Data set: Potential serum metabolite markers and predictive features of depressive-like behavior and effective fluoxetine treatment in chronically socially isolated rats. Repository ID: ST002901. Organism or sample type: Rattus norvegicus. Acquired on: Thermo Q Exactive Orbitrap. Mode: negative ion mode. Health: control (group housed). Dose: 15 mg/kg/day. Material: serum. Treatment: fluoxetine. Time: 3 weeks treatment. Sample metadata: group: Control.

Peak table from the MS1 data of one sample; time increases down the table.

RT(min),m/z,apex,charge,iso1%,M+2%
6.15,585.288,4.0e5,1,30,-
6.15,246.992,2.6e5,-,-,-
6.15,248.150,2.6e5,1,11,-
6.15,299.157,2.4e5,1,8,-
6.15,328.117,2.1e5,1,11,36
6.15,301.056,2.1e5,1,15,-
6.15,393.037,1.4e5,-,-,-
6.15,468.172,1.1e5,1,17,-
6.15,510.253,1.0e5,1,28,-
6.15,447.134,9.9e4,1,18,-
6.15,398.167,9.6e4,-,-,-
6.15,152.109,9.2e4,-,-,-
6.15,115.078,7.0e4,-,-,-
6.15,362.153,6.5e4,-,-,-
6.15,513.187,6.5e4,-,-,-
6.15,510.230,6.2e4,-,-,-
6.15,377.118,5.0e4,-,-,-
6.15,179.116,3.3e4,-,-,-
6.15,456.042,3.2e4,-,-,-
6.15,454.045,3.0e4,-,-,-
6.15,594.204,2.8e4,-,-,-
6.15,412.182,2.6e4,-,-,-
6.15,140.109,2.6e4,-,-,-
6.15,110.099,2.3e4,-,-,-
6.15,360.128,2.3e4,-,-,-
6.15,392.065,1.9e4,-,-,-
6.15,416.123,1.9e4,-,-,-
6.15,350.099,1.9e4,-,-,-
6.15,395.032,1.8e4,-,-,-
6.15,236.060,1.8e4,-,-,-
6.15,254.164,1.7e4,-,-,-
6.15,723.498,1.6e4,-,-,-
6.15,861.550,1.3e4,-,-,-
6.15,211.046,1.1e4,-,-,-
6.15,420.149,1.0e4,-,-,-
6.15,73.037,8.9e3,-,-,-
6.21,133.015,3.0e5,-,-,-
6.21,89.022,2.2e5,-,-,-
6.21,286.003,2.0e5,-,-,-
6.21,294.065,4.2e4,-,-,-
6.21,390.158,3.5e4,-,-,-
6.21,406.153,3.0e4,-,-,-
6.21,168.016,2.1e4,-,-,-
6.21,364.052,1.6e4,-,-,-
6.21,244.968,1.0e4,-,-,-
6.21,168.031,9.3e3,-,-,-
6.26,232.976,3.5e5,-,-,-
6.26,221.067,1.8e5,-,-,-
6.26,130.052,6.2e4,-,-,-
6.26,146.967,4.8e4,-,-,-
6.26,268.050,4.7e4,-,-,-
6.26,157.026,4.0e4,-,-,-
6.26,153.021,2.9e4,-,-,-
6.26,475.088,2.6e4,-,-,-
6.26,248.922,2.4e4,-,-,-
6.26,379.161,1.2e4,-,-,-
6.32,71.014,7.4e4,-,-,-
6.32,242.052,6.4e4,-,-,-
6.32,371.096,4.7e4,-,-,-
6.32,173.083,3.5e4,-,-,-
6.32,157.012,3.1e4,-,-,-
6.32,109.031,2.9e4,-,-,-
6.32,297.061,2.2e4,-,-,-
6.32,189.998,2.2e4,-,-,-
6.32,113.037,1.8e4,-,-,-
6.32,105.017,1.6e4,-,-,-
6.32,269.947,1.6e4,-,-,-
6.32,98.026,1.3e4,-,-,-
6.32,767.543,1.2e4,-,-,-
6.32,146.984,9.9e3,-,-,-
6.37,346.108,9.3e4,-,-,-
6.37,243.968,9.0e4,-,-,-
6.37,89.047,6.9e4,-,-,-
6.37,738.507,3.8e4,-,-,-
6.37,599.262,3.6e4,-,-,-
6.37,278.070,3.3e4,-,-,-
6.37,229.083,1.7e4,-,-,-
6.37,671.466,1.7e4,-,-,-
6.43,188.987,5.1e5,1,5,-
6.43,379.013,3.2e5,-,-,-
6.43,197.808,2.2e5,-,-,-
6.43,195.811,1.7e5,-,-,-
6.43,483.177,9.5e4,-,-,-
6.43,395.080,6.9e4,-,-,-
6.43,807.433,5.1e4,1,33,-
6.43,201.803,2.2e4,-,-,-
6.43,110.026,1.3e4,-,-,-
6.43,127.016,1.3e4,-,-,-
6.43,191.995,8.4e3,-,-,-
6.48,160.843,2.7e5,-,-,-
6.48,162.840,2.4e5,-,-,-
6.48,212.042,1.4e5,-,-,-
6.48,199.806,9.8e4,-,-,-
6.48,313.093,9.0e4,-,-,-
6.48,247.063,4.3e4,-,-,-
6.48,141.869,3.4e4,-,-,-
6.48,614.209,3.0e4,-,-,-
6.48,257.819,2.5e4,-,-,-
6.48,173.047,2.5e4,-,-,-
6.48,125.874,2.5e4,-,-,-
